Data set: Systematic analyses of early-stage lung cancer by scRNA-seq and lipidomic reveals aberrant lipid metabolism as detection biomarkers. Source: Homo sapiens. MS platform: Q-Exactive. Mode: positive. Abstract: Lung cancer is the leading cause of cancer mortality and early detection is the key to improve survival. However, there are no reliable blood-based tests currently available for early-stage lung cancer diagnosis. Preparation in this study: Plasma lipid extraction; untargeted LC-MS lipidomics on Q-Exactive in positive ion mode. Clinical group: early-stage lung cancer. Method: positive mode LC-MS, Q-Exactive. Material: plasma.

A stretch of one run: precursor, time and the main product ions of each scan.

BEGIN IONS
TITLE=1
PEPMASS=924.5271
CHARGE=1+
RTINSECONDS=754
71.074 2
86.097 21
125.000 12
184.074 100
185.077 6
924.525 12
END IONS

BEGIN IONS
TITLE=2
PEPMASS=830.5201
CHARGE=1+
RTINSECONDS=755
60.082 4
86.097 20
125.000 10
184.074 100
185.077 4
830.521 7
END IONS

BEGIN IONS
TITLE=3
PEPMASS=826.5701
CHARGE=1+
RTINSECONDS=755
60.082 4
86.097 19
125.000 10
184.074 100
185.077 3
826.573 10
END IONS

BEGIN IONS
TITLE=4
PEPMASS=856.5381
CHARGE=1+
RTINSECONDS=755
60.082 3
86.097 20
125.000 11
184.074 100
185.077 4
784.586 6
820.558 2
856.536 3
END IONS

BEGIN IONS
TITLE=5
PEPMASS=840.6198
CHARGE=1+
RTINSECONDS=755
60.082 4
86.097 18
125.000 9
184.074 100
185.077 2
782.571 12
783.574 3
END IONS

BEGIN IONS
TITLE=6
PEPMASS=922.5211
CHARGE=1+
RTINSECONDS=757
86.097 21
125.000 13
184.074 100
185.077 3
922.527 15
END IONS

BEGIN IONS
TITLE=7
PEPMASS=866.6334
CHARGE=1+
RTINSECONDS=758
60.082 3
86.097 17
125.000 10
184.074 100
185.077 4
808.585 16
809.588 5
END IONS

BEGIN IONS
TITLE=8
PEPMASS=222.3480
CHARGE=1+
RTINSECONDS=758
91.054 6
98.976 7
119.049 6
139.019 5
149.024 100
163.039 19
178.122 7
180.047 5
181.213 5
END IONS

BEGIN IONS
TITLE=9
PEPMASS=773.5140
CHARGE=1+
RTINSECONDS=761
60.082 4
81.071 4
86.097 21
95.086 4
125.000 11
139.016 5
184.074 100
185.077 4
198.089 19
385.275 6
END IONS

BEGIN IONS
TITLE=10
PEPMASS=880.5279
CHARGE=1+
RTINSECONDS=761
86.097 19
125.000 12
184.074 100
185.077 5
880.533 4
END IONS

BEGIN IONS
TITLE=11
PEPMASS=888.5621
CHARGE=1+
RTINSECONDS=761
86.097 18
91.932 5
125.000 9
184.074 100
185.077 4
830.522 13
831.526 4
END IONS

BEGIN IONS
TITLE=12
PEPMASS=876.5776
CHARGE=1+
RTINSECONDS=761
86.097 18
125.000 11
184.074 100
185.077 3
818.609 6
END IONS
